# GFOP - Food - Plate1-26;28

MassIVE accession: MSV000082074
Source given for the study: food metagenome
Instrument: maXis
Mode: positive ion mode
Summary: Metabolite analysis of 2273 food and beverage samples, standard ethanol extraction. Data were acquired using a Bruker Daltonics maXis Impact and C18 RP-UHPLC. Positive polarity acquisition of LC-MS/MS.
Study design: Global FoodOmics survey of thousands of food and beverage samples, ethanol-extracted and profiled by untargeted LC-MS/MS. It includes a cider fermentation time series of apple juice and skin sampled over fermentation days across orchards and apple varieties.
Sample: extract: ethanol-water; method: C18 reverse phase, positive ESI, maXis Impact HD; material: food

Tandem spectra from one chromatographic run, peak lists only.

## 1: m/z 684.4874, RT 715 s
m/z 682.973 29%; 682.716 66%; 682.468 90%; 682.213 100%; 682.145 28%; 681.964 52%; 681.807 44%; 681.474 75%; 681.137 56%; 680.800 43%; 679.474 31%; 563.388 25%; 505.351 25%; 467.321 26%; 447.302 27%; 438.297 26%; 409.275 39%; 389.261 30%; 380.259 26%; 371.252 29%; 313.205 27%; 175.138 41%

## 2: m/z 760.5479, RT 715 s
m/z 760.545 100%; 759.026 4%; 758.856 14%; 758.526 12%; 758.190 9%; 758.048 2%; 757.849 2%; 757.533 5%; 757.192 2%; 756.863 2%; 734.830 2%; 701.500 3%; 671.461 3%; 621.501 2%; 599.515 2%; 310.286 2%; 309.288 6%; 186.131 3%; 175.136 3%; 157.125 4%; 117.093 5%; 115.080 2%

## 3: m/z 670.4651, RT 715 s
m/z 670.459 100%; 668.799 9%; 668.476 19%; 668.141 49%; 667.970 5%; 667.802 74%; 667.707 6%; 667.469 87%; 667.135 17%; 666.991 9%; 666.789 10%; 539.364 4%; 447.304 5%; 438.298 7%; 423.272 4%; 313.206 4%; 309.286 9%; 175.134 5%; 157.125 9%; 87.046 4%

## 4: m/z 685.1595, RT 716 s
m/z 682.712 72%; 682.467 100%; 682.217 86%; 681.963 64%; 681.807 39%; 681.468 53%; 679.476 63%; 525.358 51%; 505.345 45%; 496.843 42%; 496.340 50%; 467.321 90%; 447.303 83%; 438.301 54%; 409.275 59%; 389.259 67%; 380.258 44%; 371.250 49%; 351.233 41%; 186.129 42%; 175.137 51%; 117.093 72%

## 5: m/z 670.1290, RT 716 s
m/z 670.127 100%; 668.480 10%; 668.137 32%; 667.801 43%; 667.466 50%; 667.196 8%; 667.128 25%; 666.986 13%; 666.793 20%; 666.469 13%; 447.300 6%; 438.298 4%; 371.248 8%; 309.288 12%; 273.191 4%; 241.225 4%; 157.128 7%; 117.093 6%; 99.083 5%

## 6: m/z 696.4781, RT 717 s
m/z 696.481 100%; 694.815 13%; 694.490 34%; 694.143 20%; 693.799 5%; 693.723 9%; 693.477 18%; 693.217 10%; 693.146 6%; 692.968 7%; 692.821 4%; 682.465 4%; 681.153 4%; 680.811 4%; 680.136 4%; 663.459 3%; 553.387 4%; 533.338 4%; 445.288 5%; 387.246 5%; 175.135 5%

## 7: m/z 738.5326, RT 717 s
m/z 738.534 100%; 736.847 7%; 736.759 4%; 736.519 12%; 736.186 23%; 735.850 32%; 735.766 2%; 735.510 30%; 735.181 12%; 734.843 11%; 734.515 2%; 720.504 3%; 720.164 3%; 718.496 3%; 687.821 4%; 687.485 8%; 687.152 13%; 686.816 13%; 599.520 4%; 309.289 6%; 175.136 2%; 117.093 3%

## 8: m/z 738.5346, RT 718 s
m/z 738.531 100%; 736.853 6%; 736.517 12%; 736.185 21%; 735.850 30%; 735.515 28%; 735.175 13%; 734.847 9%; 720.177 2%; 719.495 3%; 716.499 2%; 687.821 2%; 687.489 6%; 687.152 12%; 686.818 11%; 615.514 2%; 599.521 4%; 310.289 2%; 309.288 6%; 175.136 3%; 157.127 3%; 117.092 3%

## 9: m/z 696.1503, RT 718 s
m/z 696.148 100%; 694.482 13%; 694.146 17%; 693.817 7%; 693.724 7%; 693.477 10%; 693.221 4%; 692.966 5%; 692.809 4%; 692.481 5%; 680.805 4%; 680.471 3%; 677.464 3%; 677.137 3%; 670.472 3%; 670.136 4%; 447.306 5%; 387.247 4%; 313.206 3%; 157.126 5%; 117.093 4%; 115.078 4%

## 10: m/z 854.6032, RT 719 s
m/z 854.602 100%; 852.923 3%; 852.596 6%; 852.247 4%; 852.116 2%; 851.595 2%; 850.912 1%; 850.616 1%; 803.550 1%; 798.881 1%; 798.211 1%; 737.516 1%; 687.151 1%; 686.826 1%; 616.514 1%; 615.506 5%; 309.285 6%; 233.180 1%; 186.128 1%; 175.137 2%; 157.127 2%; 99.083 1%

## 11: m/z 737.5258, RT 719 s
m/z 737.527 100%; 735.851 37%; 735.516 30%; 735.175 9%; 734.837 6%; 734.508 6%; 734.167 10%; 733.826 4%; 687.482 3%; 687.150 4%; 686.811 3%; 616.513 2%; 615.521 3%; 389.266 1%; 313.204 2%; 310.290 2%; 309.289 6%; 175.138 2%; 157.126 2%; 117.093 1%; 99.083 1%

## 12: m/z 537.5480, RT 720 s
m/z 300.314 4%; 299.313 24%; 283.287 16%; 282.286 100%; 281.302 19%
